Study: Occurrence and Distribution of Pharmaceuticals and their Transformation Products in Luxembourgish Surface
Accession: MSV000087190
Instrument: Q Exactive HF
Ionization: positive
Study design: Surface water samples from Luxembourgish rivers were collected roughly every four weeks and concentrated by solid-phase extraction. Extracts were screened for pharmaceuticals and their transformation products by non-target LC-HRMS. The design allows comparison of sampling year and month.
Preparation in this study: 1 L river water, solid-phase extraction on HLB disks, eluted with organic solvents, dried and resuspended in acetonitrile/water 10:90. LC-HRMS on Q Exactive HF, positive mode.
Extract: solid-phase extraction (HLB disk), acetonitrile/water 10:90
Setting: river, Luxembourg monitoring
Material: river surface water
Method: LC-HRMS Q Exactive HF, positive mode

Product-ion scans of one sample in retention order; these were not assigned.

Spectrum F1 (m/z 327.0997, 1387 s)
Product m/z|I(rel)
57.070|19
69.947|11
79.023|9
83.019|10
89.060|21
133.086|13
142.939|11
144.934|27
233.037|33
251.047|11
327.100|999

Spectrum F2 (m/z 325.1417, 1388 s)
Product m/z|I(rel)
62.982|23
86.097|95
91.054|29
120.966|154
142.939|999
233.165|26
325.142|415

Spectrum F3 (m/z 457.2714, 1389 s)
Product m/z|I(rel)
85.106|142
86.094|155
94.886|137
128.061|135
291.932|146
298.070|148
429.163|153
457.278|999

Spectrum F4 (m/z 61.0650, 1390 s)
Product m/z|I(rel)
61.011|108
61.040|41
61.065|999
61.084|289

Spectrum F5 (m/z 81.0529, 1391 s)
Product m/z|I(rel)
54.042|9
63.007|156
64.014|32
64.986|13
65.994|404
79.054|12
81.053|999

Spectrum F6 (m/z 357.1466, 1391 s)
Product m/z|I(rel)
71.915|15
108.994|17
114.894|14
134.061|15
142.939|57
272.934|17
325.142|57
339.193|14
357.147|999

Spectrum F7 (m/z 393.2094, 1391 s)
Product m/z|I(rel)
73.054|8
113.969|6
117.054|7
130.088|8
142.939|126
172.790|8
209.072|7
262.067|7
270.067|7
290.245|10
325.142|214
335.305|11
346.129|8
393.210|999

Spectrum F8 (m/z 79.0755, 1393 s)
Product m/z|I(rel)
61.011|344
62.019|86
62.990|37
63.998|999

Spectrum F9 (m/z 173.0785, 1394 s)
Product m/z|I(rel)
116.966|49
130.982|114
144.998|103
156.998|66
159.013|999
173.079|666

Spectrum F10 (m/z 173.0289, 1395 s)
Product m/z|I(rel)
116.967|67
130.982|98
144.998|122
155.071|31
156.998|55
159.013|999
173.029|267

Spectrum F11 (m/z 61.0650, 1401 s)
Product m/z|I(rel)
61.011|122
61.040|48
61.065|999
61.084|299

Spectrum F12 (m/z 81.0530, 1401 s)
Product m/z|I(rel)
63.007|131
64.014|32
64.986|12
65.994|426
79.054|14
81.053|999

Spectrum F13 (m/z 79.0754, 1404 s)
Product m/z|I(rel)
61.011|340
62.019|84
62.990|35
63.998|999

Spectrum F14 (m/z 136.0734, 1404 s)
Product m/z|I(rel)
80.050|200
87.098|170
136.076|999

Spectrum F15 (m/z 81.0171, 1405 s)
Product m/z|I(rel)
63.007|207
64.014|53
64.986|26
65.994|625
79.054|22
81.017|999

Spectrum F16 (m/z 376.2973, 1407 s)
Product m/z|I(rel)
59.006|428
78.984|450
108.861|377
125.874|389
168.028|399
202.115|437
207.910|855
207.920|999
254.312|400

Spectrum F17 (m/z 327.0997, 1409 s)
Product m/z|I(rel)
56.910|12
57.070|28
74.974|15
89.060|25
127.112|12
144.935|38
153.070|14
233.036|17
255.156|16
327.100|999

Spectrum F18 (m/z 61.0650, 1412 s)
Product m/z|I(rel)
61.011|122
61.040|40
61.065|999
61.084|336

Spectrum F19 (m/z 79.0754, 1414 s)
Product m/z|I(rel)
61.011|338
62.019|83
62.990|36
63.998|999

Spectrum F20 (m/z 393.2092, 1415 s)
Product m/z|I(rel)
90.977|8
138.973|5
142.939|108
163.942|6
250.258|6
281.172|8
325.142|223
331.041|6
335.304|7
354.716|6
393.210|999

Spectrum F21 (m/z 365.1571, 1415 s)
Product m/z|I(rel)
51.072|61
82.978|55
90.080|67
98.957|71
126.053|81
185.043|123
203.053|137
278.139|70
312.713|72
365.155|999

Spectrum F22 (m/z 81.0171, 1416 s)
Product m/z|I(rel)
54.042|14
63.007|203
64.014|49
64.986|15
65.994|597
79.054|28
81.017|999

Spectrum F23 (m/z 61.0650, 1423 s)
Product m/z|I(rel)
61.011|121
61.040|48
61.065|999
61.084|413

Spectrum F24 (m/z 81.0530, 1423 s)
Product m/z|I(rel)
63.007|155
64.014|34
64.986|16
65.994|429
79.054|15
81.053|999

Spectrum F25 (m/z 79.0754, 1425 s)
Product m/z|I(rel)
61.011|338
62.019|83
62.990|34
63.998|999

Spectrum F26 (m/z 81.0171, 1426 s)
Product m/z|I(rel)
63.007|211
64.015|47
64.986|25
65.994|619
79.054|26
81.017|999

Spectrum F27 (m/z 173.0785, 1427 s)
Product m/z|I(rel)
116.967|52
130.982|90
144.998|100
156.998|64
159.013|999
173.079|562

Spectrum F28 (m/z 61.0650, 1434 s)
Product m/z|I(rel)
61.011|105
61.040|43
61.065|999
61.084|476

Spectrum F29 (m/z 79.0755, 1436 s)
Product m/z|I(rel)
61.011|342
62.019|81
62.990|34
63.998|999

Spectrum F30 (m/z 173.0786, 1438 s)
Product m/z|I(rel)
116.966|47
130.982|102
144.998|102
156.998|71
159.013|999
173.079|600

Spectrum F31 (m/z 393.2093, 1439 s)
Product m/z|I(rel)
62.982|9
65.899|7
79.894|7
81.070|10
81.073|6
90.977|9
101.854|8
110.889|7
142.939|154
211.148|8
250.984|9
261.876|7
325.142|293
335.303|11
393.210|999

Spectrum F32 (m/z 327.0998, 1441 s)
Product m/z|I(rel)
57.070|14
89.060|15
133.087|13
142.939|14
144.935|41
209.860|18
209.870|22
255.157|15
310.310|22
327.100|999

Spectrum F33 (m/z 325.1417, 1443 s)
Product m/z|I(rel)
86.097|93
91.054|41
142.939|999
233.165|25
325.142|434

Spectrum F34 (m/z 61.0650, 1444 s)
Product m/z|I(rel)
61.011|128
61.040|44
61.065|999
61.084|492

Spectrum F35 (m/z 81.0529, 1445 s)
Product m/z|I(rel)
63.007|159
64.014|37
64.986|17
65.994|432
79.054|15
81.053|999

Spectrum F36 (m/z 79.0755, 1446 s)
Product m/z|I(rel)
61.011|341
62.019|84
62.990|35
63.998|999

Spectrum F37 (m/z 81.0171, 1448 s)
Product m/z|I(rel)
54.042|14
63.007|188
64.014|44
64.986|19
65.994|588
79.054|26
81.017|999

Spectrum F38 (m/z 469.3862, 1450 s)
Product m/z|I(rel)
171.005|45
189.016|13
329.173|122
401.174|19
441.225|7
469.386|999

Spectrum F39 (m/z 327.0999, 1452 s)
Product m/z|I(rel)
57.070|11
62.982|17
89.060|36
91.120|10
109.101|13
144.935|21
161.968|11
168.875|11
251.299|12
255.156|15
295.134|13
327.100|999

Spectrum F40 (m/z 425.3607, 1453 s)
Product m/z|I(rel)
71.086|9
81.070|6
207.063|23
281.136|106
295.177|6
309.131|33
322.311|14
327.142|23
357.090|12
357.147|37
365.194|304
369.152|11
383.204|9
425.361|999

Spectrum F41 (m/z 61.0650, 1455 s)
Product m/z|I(rel)
61.011|126
61.040|36
61.065|999
61.084|452

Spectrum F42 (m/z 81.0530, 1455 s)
Product m/z|I(rel)
63.007|148
64.014|28
64.986|18
65.994|451
79.054|15
81.053|999

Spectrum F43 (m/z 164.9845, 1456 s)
Product m/z|I(rel)
68.982|33
86.993|60
101.008|158
105.003|110
119.019|999
123.014|27
133.035|298
137.030|265
151.045|89

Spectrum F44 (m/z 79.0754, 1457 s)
Product m/z|I(rel)
61.011|348
62.019|83
62.990|37
63.998|999

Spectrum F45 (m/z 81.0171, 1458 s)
Product m/z|I(rel)
63.007|228
64.014|57
64.986|23
65.994|615
79.054|19
81.017|999

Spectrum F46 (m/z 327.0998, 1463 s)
Product m/z|I(rel)
57.070|25
62.982|14
89.060|26
133.086|21
144.935|16
188.073|14
209.876|23
242.933|13
258.006|15
277.756|14
287.028|14
301.704|15
310.310|38
327.100|999

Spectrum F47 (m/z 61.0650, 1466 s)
Product m/z|I(rel)
61.011|128
61.040|39
61.065|999
61.084|358

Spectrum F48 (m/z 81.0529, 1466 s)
Product m/z|I(rel)
63.007|152
64.014|37
64.986|16
65.994|440
79.054|20
81.053|999

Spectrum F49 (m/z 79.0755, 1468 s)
Product m/z|I(rel)
61.011|344
62.019|86
62.990|37
63.998|999

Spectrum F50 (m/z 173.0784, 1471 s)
Product m/z|I(rel)
116.966|58
130.982|107
144.998|102
156.998|57
159.013|999
173.079|387

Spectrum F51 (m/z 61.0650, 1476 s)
Product m/z|I(rel)
61.011|138
61.040|48
61.065|999
61.084|205

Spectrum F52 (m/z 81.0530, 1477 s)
Product m/z|I(rel)
63.007|176
64.014|42
64.986|18
65.994|521
79.054|16
81.053|999

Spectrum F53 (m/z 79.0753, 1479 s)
Product m/z|I(rel)
61.011|344
62.019|82
62.990|35
63.998|999

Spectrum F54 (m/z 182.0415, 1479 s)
Product m/z|I(rel)
78.915|28
84.960|999
85.963|389
102.971|144
103.974|74
116.986|119
117.990|42
120.981|33
134.997|68
136.000|86
149.012|32
150.027|63
164.043|49

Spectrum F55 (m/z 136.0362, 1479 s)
Product m/z|I(rel)
56.965|65
71.952|999
92.874|59

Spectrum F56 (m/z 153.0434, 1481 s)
Product m/z|I(rel)
56.965|115
70.981|120
76.953|32
88.953|384
88.991|50
91.940|30
93.022|28
104.948|661
106.964|999
107.037|27
116.948|75
118.964|190
120.980|408
122.959|110
124.974|48
125.039|96
134.959|100
136.975|44

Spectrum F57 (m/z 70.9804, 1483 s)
Product m/z|I(rel)
51.644|33
56.234|35
56.965|999
63.778|29
66.587|32
67.954|35
70.981|492

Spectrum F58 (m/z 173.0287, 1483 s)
Product m/z|I(rel)
111.044|20
116.966|53
130.982|97
144.998|114
156.998|61
159.013|999
173.029|296

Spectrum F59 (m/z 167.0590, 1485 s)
Product m/z|I(rel)
56.965|968
70.981|999
74.975|48
84.960|536
88.991|504
102.915|52
102.970|58
103.007|80
107.002|129
116.986|56
120.925|24
121.017|187
134.941|47
134.997|41
135.033|27
139.028|34
152.952|129
154.967|41

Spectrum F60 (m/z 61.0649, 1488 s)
Product m/z|I(rel)
61.011|104
61.040|34
61.065|999
61.087|8

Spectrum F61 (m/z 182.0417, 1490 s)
Product m/z|I(rel)
84.960|999
85.963|354
100.112|22
102.970|154
103.974|37
116.986|108
117.989|82
120.981|56
134.997|93
136.000|73
150.027|36
164.043|25

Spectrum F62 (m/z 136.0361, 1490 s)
Product m/z|I(rel)
71.952|999
80.869|49
91.054|96
95.100|55
109.011|78

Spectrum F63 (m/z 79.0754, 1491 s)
Product m/z|I(rel)
61.011|340
62.019|83
62.990|35
63.998|999

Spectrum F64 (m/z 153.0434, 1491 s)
Product m/z|I(rel)
56.965|228
58.943|30
70.981|258
76.953|34
88.953|630
88.991|96
91.940|31
104.948|715
106.964|999
116.948|77
118.964|201
120.980|400
122.959|88
124.974|37
125.039|241
134.959|96
136.975|39
139.042|29

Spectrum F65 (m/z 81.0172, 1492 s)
Product m/z|I(rel)
63.007|217
64.014|49
64.986|21
65.994|615
81.017|999

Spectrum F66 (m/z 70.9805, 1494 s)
Product m/z|I(rel)
56.965|999
66.773|31
70.981|459

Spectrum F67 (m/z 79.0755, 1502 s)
Product m/z|I(rel)
61.011|336
62.019|86
62.990|36
63.998|999

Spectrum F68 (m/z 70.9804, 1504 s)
Product m/z|I(rel)
50.068|36
56.965|999
63.494|40
64.325|44
66.807|36
70.981|619

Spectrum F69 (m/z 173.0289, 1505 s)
Product m/z|I(rel)
116.966|51
130.982|94
144.998|108
156.998|65
159.013|999
173.029|281

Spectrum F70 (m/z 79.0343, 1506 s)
Product m/z|I(rel)
61.011|342
62.019|87
62.990|35
63.998|999

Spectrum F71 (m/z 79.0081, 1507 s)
Product m/z|I(rel)
61.011|345
62.019|82
62.990|35
63.998|999

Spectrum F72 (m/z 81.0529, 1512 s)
Product m/z|I(rel)
63.007|334
64.014|76
64.986|32
65.994|912
81.053|999

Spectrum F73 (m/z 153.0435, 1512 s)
Product m/z|I(rel)
56.965|330
70.981|340
84.960|68
88.953|337
88.991|145
104.948|677
104.963|144
106.964|999
111.023|59
116.948|75
118.964|195
120.979|397
122.959|105
124.974|40
125.039|453
134.959|96
136.975|44
139.055|49

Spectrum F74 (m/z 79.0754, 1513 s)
Product m/z|I(rel)
61.011|336
62.019|82
62.990|36
63.998|999
